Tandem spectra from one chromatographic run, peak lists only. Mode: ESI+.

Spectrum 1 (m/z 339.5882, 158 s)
(337.1026,12.99)|(328.0800,62.70)|(319.0799,16.94)|(310.0729,18.08)|(274.0741,35.03)|(273.0775,100.00)|(219.0160,22.03)|(153.0142,25.71)|(147.0449,21.75)|(124.9893,12.99)

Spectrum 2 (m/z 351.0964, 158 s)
(328.0805,100.00)|(319.0784,29.13)|(274.0802,13.39)|(273.0752,97.07)|(237.0298,17.36)|(219.0168,17.19)|(201.0088,8.73)|(161.0107,8.78)|(153.0166,22.34)|(147.0433,15.97)

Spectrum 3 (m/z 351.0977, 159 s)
(349.1400,13.77)|(330.0811,10.52)|(328.0820,100.00)|(319.0766,20.00)|(273.0743,53.61)|(219.0155,9.74)|(161.0101,12.73)|(153.0154,23.12)|(147.0400,8.57)|(127.0364,16.63)

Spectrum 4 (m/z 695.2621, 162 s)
(695.2593,30.47)|(609.2520,17.20)|(523.2579,16.89)|(505.2451,30.96)|(471.1205,19.80)|(385.1182,19.80)|(367.1088,18.10)|(317.1266,46.78)|(299.1162,100.00)|(281.1033,51.32)

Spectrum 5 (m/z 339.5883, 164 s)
(329.0821,17.41)|(328.0811,80.71)|(318.0660,25.95)|(310.0707,100.00)|(274.0811,12.34)|(273.0781,42.09)|(271.0588,64.55)|(237.0210,21.52)|(203.0235,13.93)|(153.0145,14.87)

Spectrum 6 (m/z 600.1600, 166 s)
(491.0807,5.85)|(464.1219,5.05)|(347.0379,4.35)|(331.1023,6.77)|(274.0791,14.12)|(273.0740,100.00)|(271.0589,5.08)|(153.0169,16.97)|(147.0636,11.03)|(85.0277,5.24)

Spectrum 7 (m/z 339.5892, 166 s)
(328.0800,100.00)|(327.0727,31.81)|(310.0641,81.83)|(305.0399,39.09)|(300.0713,31.81)|(229.0155,37.27)|(221.0324,33.63)|(177.0568,72.72)|(153.0190,48.18)|(85.0287,30.01)

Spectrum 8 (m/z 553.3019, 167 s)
(553.3049,100.00)|(536.2772,10.29)|(469.2165,12.40)|(468.2140,37.21)|(440.2143,8.34)|(383.1973,12.73)|(259.1443,15.17)|(188.1432,22.27)|(146.0595,8.40)|(86.0954,17.11)

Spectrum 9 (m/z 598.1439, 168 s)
(580.1719,4.24)|(579.1679,15.93)|(471.0532,4.57)|(363.0393,18.01)|(345.0279,24.62)|(327.0165,5.91)|(272.0611,13.62)|(271.0600,100.00)|(129.0555,4.96)|(85.0287,5.31)

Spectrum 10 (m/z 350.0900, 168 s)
(345.0286,58.01)|(327.0738,86.47)|(327.0159,12.90)|(309.0623,29.71)|(309.0112,12.44)|(272.0631,23.79)|(271.0579,100.00)|(182.0249,10.42)|(124.9933,15.25)|(85.0289,27.22)

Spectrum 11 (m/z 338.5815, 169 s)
(277.0866,52.67)|(271.0611,97.30)|(256.0830,47.30)|(237.1140,43.23)|(226.0184,45.93)|(210.0926,47.30)|(203.0226,58.12)|(199.0184,44.58)|(177.0563,100.00)|(145.0277,97.30)

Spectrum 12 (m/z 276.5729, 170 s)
(263.0434,21.94)|(256.0586,59.08)|(222.0459,52.29)|(221.0329,27.78)|(207.0641,100.00)|(203.0232,29.22)|(175.0374,80.27)|(161.0106,33.06)|(147.0427,28.15)|(119.0491,21.17)

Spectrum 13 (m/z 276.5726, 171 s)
(265.0656,30.22)|(263.0387,16.14)|(256.0604,61.82)|(234.9519,17.72)|(222.0483,22.73)|(207.0633,100.00)|(203.0187,24.21)|(175.0366,37.72)|(161.0120,22.28)|(147.0439,15.91)

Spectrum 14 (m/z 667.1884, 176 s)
(521.1353,8.46)|(419.1376,7.23)|(339.0857,3.31)|(274.0789,16.86)|(273.0755,100.00)|(153.0168,17.19)|(147.0455,3.92)|(129.0536,5.59)|(85.0271,4.61)

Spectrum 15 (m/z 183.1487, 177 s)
(183.1502,100.00)|(170.0432,10.97)|(160.0403,12.60)|(159.9693,71.14)|(156.1368,78.47)|(143.0195,15.04)|(141.9554,17.48)|(133.9800,12.19)|(130.9646,10.97)|(115.9765,11.79)

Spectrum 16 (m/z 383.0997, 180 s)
(363.0973,15.38)|(297.0975,100.00)|(295.0664,14.61)|(285.9907,17.69)|(279.0952,20.76)|(273.0799,21.53)|(246.0417,14.23)|(147.0474,30.40)|(81.0326,15.38)|(80.0979,14.61)

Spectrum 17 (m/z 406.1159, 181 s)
(383.1006,46.36)|(378.0833,6.56)|(315.1098,10.27)|(298.1035,9.99)|(297.0991,100.00)|(279.0885,29.25)|(269.1028,9.84)|(261.0766,10.13)|(139.9342,4.85)|(83.0532,5.85)

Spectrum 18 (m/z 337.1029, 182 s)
(337.1063,100.00)|(324.0384,6.77)|(294.9188,10.88)|(276.9008,7.67)|(246.1133,8.02)|(235.0365,6.24)|(218.0287,5.53)|(201.1028,6.06)|(177.0565,8.73)|(135.0840,5.17)

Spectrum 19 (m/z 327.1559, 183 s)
(327.1601,100.00)|(325.1601,21.13)|(313.9024,9.80)|(308.0947,11.34)|(297.1056,19.59)|(285.1086,12.37)|(280.0740,10.57)|(271.0943,13.15)|(225.0891,15.72)|(201.0890,9.53)

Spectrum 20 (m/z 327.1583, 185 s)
(327.1606,100.00)|(298.1091,16.66)|(297.1142,22.46)|(271.0921,27.17)|(253.0934,13.40)|(241.0483,18.84)|(239.0737,21.74)|(227.0664,28.27)|(197.1530,20.65)|(177.0544,17.40)

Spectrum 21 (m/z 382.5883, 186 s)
(361.0293,15.77)|(314.0358,15.32)|(273.0748,100.00)|(272.2492,14.42)|(267.0444,13.06)|(219.1791,14.42)|(215.1161,15.32)|(173.0988,13.06)|(153.0111,17.11)|(93.0741,16.21)

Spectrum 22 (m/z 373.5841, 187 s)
(365.0742,10.32)|(279.0318,5.41)|(274.0796,11.71)|(273.0761,100.00)|(237.0292,6.01)|(219.0155,5.86)|(207.0222,4.27)|(203.0219,4.91)|(153.0177,42.82)|(147.0427,5.56)

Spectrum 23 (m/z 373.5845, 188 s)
(365.0737,23.85)|(328.1662,9.31)|(319.0704,11.85)|(273.0756,100.00)|(167.0005,9.31)|(153.0179,49.58)|(152.9866,8.29)|(142.9965,11.85)|(119.0832,9.47)|(85.0298,11.85)

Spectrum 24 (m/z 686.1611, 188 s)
(667.1924,32.18)|(645.1766,31.62)|(603.1681,27.00)|(417.0976,26.44)|(373.1199,18.97)|(295.0576,69.24)|(274.0764,22.41)|(273.0757,100.00)|(207.0654,17.53)|(153.0162,37.35)

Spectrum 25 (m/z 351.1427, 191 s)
(351.1434,61.13)|(349.1401,71.73)|(349.1047,24.24)|(347.0224,19.19)|(275.0375,17.18)|(271.0607,100.00)|(247.1326,88.38)|(183.0676,17.68)|(153.0151,24.74)|(116.9831,26.27)

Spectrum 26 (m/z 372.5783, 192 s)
(363.0358,5.73)|(327.1585,5.88)|(272.0661,23.58)|(271.1519,4.39)|(271.0591,100.00)|(263.0383,4.76)|(261.0293,8.33)|(219.0205,6.10)|(177.0082,6.32)|(170.9968,4.61)

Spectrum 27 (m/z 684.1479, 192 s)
(665.1713,18.09)|(643.1567,9.05)|(635.1255,13.77)|(363.0380,10.62)|(345.0261,33.23)|(293.0420,43.21)|(272.0623,14.61)|(271.0619,100.00)|(207.0678,9.99)|(129.0553,8.83)

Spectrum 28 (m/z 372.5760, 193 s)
(365.0720,19.06)|(328.1626,9.63)|(322.1244,7.86)|(272.0564,24.37)|(271.0606,100.00)|(207.0193,11.20)|(185.0138,7.27)|(153.0166,9.82)|(149.0638,7.86)|(132.0587,7.07)

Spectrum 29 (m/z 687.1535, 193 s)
(687.1554,100.00)|(611.1334,9.22)|(601.1497,10.00)|(363.0331,15.10)|(295.0463,12.55)|(293.0425,27.05)|(272.0653,11.37)|(271.0597,36.67)|(207.0632,14.32)|(129.0547,13.53)

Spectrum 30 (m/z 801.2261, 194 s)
(801.2214,69.24)|(783.2086,22.35)|(457.1185,29.44)|(379.0818,16.66)|(355.0800,18.47)|(337.0732,22.45)|(325.0686,23.29)|(207.0658,100.00)|(177.0524,16.28)|(175.0394,27.17)

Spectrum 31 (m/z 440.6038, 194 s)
(431.0672,25.61)|(420.0895,100.00)|(411.0807,29.47)|(391.1504,23.19)|(369.0866,20.29)|(264.0952,19.81)|(207.0653,60.89)|(177.0571,27.54)|(175.0354,29.96)|(85.0276,22.71)

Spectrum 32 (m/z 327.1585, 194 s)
(327.1610,100.00)|(297.1093,24.34)|(285.1146,35.08)|(271.0956,12.04)|(261.0284,12.04)|(241.0487,10.99)|(239.0709,12.04)|(221.0817,9.69)|(211.0778,11.52)|(105.0308,10.21)

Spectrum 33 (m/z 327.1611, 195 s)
(327.1602,100.00)|(306.0825,13.43)|(297.1101,34.28)|(285.1110,20.50)|(271.0947,21.56)|(271.0637,18.02)|(255.0589,24.73)|(236.0152,13.07)|(175.0379,22.62)|(126.0570,13.43)

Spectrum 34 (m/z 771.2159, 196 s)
(771.2163,100.00)|(754.1998,17.63)|(753.1993,30.69)|(651.1774,17.53)|(457.1125,23.01)|(421.0894,17.43)|(379.0796,21.51)|(325.0753,14.84)|(177.0551,67.63)|(145.0288,25.00)

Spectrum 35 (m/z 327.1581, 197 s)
(327.1610,100.00)|(302.0959,9.84)|(297.1131,17.02)|(285.1122,15.69)|(255.0923,13.56)|(253.0878,9.84)|(213.0557,12.23)|(211.0756,10.91)|(177.0530,9.58)|(155.0822,10.64)

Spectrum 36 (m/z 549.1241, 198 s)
(549.1252,59.96)|(463.1239,5.41)|(302.0751,15.75)|(301.0707,100.00)|(287.0494,5.86)|(286.0469,18.95)|(258.0537,5.25)

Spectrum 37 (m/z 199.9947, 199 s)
(199.9972,100.00)|(196.7759,15.32)|(194.9922,20.85)|(193.9877,11.91)|(176.9746,16.60)|(176.0110,25.10)|(175.9740,24.68)|(158.9723,20.42)|(158.0012,19.15)|(134.9461,13.62)

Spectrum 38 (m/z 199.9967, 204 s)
(199.9943,100.00)|(194.9902,20.20)|(182.9828,15.66)|(178.9930,17.68)|(176.9815,49.49)|(175.9731,29.30)|(161.0631,15.15)|(158.9711,16.66)|(158.0025,50.00)|(114.9681,16.16)

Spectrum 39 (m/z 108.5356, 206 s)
(106.5404,15.92)|(105.0127,13.43)|(98.5117,100.00)|(97.5135,22.89)|(96.0099,25.88)|(88.4121,5.47)|(87.0043,12.94)

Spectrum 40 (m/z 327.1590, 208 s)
(327.1605,100.00)|(307.1475,21.61)|(297.1135,49.58)|(287.0951,23.73)|(271.0918,41.11)|(270.9168,23.30)|(253.0867,31.79)|(239.0712,44.48)|(219.0205,22.88)|(203.0348,29.66)

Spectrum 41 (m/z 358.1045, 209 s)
(343.0507,17.05)|(335.0888,98.54)|(326.0869,62.35)|(325.0655,16.47)|(287.0930,100.00)|(287.0524,19.12)|(219.0188,46.75)|(201.0044,12.94)|(153.0200,40.58)|(142.9989,11.47)

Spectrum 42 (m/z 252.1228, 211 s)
(252.1224,28.10)|(211.0951,3.14)|(209.0560,3.14)|(200.9576,4.40)|(193.0857,3.04)|(191.1046,3.56)|(166.0501,100.00)|(121.0266,6.92)|(82.0477,3.04)

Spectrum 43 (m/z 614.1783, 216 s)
(471.1298,4.50)|(449.1480,5.37)|(415.1366,4.18)|(331.1028,4.68)|(288.0956,22.72)|(287.0898,100.00)|(245.0809,5.43)|(153.0170,31.20)|(129.0552,5.06)|(85.0280,5.06)

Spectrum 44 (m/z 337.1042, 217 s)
(337.1032,100.00)|(335.2225,4.07)|(335.0861,13.17)|(327.1053,4.55)|(296.9144,5.15)|(272.9089,4.43)|(250.0742,4.19)|(222.0439,4.67)|(203.0719,4.19)|(182.0934,4.07)

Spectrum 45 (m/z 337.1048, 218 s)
(337.1063,100.00)|(312.9260,10.35)|(312.8983,8.43)|(302.0427,5.75)|(294.9164,8.43)|(289.0251,5.17)|(285.1373,9.20)|(274.9787,5.36)|(269.0000,6.90)|(91.0555,5.17)

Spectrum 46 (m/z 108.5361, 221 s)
(98.5123,100.00)|(96.0078,10.93)|(87.5030,7.07)

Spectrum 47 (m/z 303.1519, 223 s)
(303.1520,100.00)|(299.9775,1.84)|(296.0910,2.10)|(294.1521,13.34)|(291.7432,1.40)|(288.1475,1.81)|(265.1092,3.39)|(250.1091,1.73)|(241.1286,1.51)|(201.0515,1.55)

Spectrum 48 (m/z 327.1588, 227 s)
(327.1616,100.00)|(325.1561,14.66)|(297.1151,41.82)|(285.1123,28.88)|(273.2581,16.38)|(271.0932,16.81)|(254.0504,16.38)|(237.0634,19.40)|(227.0665,26.73)|(83.0115,15.94)

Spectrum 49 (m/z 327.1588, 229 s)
(327.1625,100.00)|(297.1178,13.15)|(271.0931,27.22)|(259.1010,8.92)|(257.0792,12.92)|(255.0507,11.51)|(253.1197,9.39)|(239.0724,27.00)|(217.0528,14.09)|(190.0815,8.92)

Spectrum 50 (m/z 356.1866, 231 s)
(356.1852,100.00)|(327.1073,6.94)|(258.0946,6.73)|(240.9978,7.14)|(175.0399,6.73)|(163.0374,43.07)|(153.1261,6.94)|(153.0954,7.14)|(140.0476,6.73)|(106.8637,7.55)

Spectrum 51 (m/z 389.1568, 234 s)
(389.1556,100.00)|(372.1320,3.13)|(361.6846,3.24)|(337.2956,2.38)|(325.1328,3.94)|(324.7969,2.43)|(296.0956,2.20)|(213.0854,2.32)|(170.0598,5.16)|(130.0645,19.47)

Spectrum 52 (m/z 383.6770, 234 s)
(383.6766,100.00)|(374.6727,9.86)|(373.0913,4.32)|(369.6782,4.08)|(369.1704,4.01)|(368.6813,4.32)|(353.3775,3.85)|(341.1655,3.54)|(326.1499,5.39)|(286.0829,3.85)

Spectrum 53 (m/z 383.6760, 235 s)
(383.6779,100.00)|(382.0681,7.34)|(374.6672,6.18)|(368.6739,5.66)|(355.8656,6.82)|(335.0320,5.15)|(310.3815,4.76)|(304.1380,4.76)|(245.0382,5.79)|(131.0518,5.02)

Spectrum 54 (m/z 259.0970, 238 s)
(259.0972,100.00)|(252.9475,12.01)|(243.0726,5.71)|(230.0525,6.12)|(229.0480,23.43)|(227.0696,15.15)|(217.0824,6.12)|(213.0562,6.12)|(205.0503,6.21)|(201.0567,5.30)

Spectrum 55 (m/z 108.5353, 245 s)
(99.0117,17.19)|(96.0098,75.00)|(90.0106,43.75)|(87.0046,100.00)|(86.0061,40.62)

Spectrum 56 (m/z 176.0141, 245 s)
(176.0114,38.09)|(174.0182,92.84)|(163.9646,83.33)|(156.9603,40.49)|(155.0775,100.00)|(148.0150,59.54)|(137.0994,52.38)|(129.0534,78.58)|(115.0325,80.99)|(97.9919,45.25)

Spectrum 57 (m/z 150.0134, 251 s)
(150.0138,100.00)|(146.0315,14.42)|(134.0775,6.11)|(132.0021,13.10)|(131.9805,11.35)|(127.9564,5.24)|(112.9882,5.24)|(108.0710,8.73)|(105.9627,6.11)

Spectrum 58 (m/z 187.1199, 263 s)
(187.1173,100.00)|(163.1119,7.42)|(144.9997,16.59)|(137.9757,13.10)|(114.9729,7.86)|(97.9914,10.92)

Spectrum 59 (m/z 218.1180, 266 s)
(218.1184,100.00)|(215.0231,11.96)|(186.0891,26.07)|(171.0777,12.92)|(167.0396,10.05)|(160.0767,22.49)|(159.0817,32.54)|(145.0633,51.17)|(129.0644,10.28)|(117.0709,10.28)

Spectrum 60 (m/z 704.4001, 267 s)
(704.4003,100.00)|(687.4006,9.80)|(686.3918,16.48)|(591.3231,8.01)|(573.2990,7.95)|(555.2973,7.70)|(419.2332,7.57)|(318.1798,8.59)|(306.1445,8.65)|(221.1288,9.67)

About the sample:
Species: Citrus sinensis
Mass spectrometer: maXis 4G
Preparation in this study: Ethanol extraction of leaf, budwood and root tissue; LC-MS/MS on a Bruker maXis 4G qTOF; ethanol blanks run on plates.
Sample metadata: setting: orchard grove; extract: ethanol; material: Leaf; disease rating: 2.5; strain: Ruby Red scion; genotype: rootstock 897 (Cleo x Flying Dragon Trifoliate)
Title: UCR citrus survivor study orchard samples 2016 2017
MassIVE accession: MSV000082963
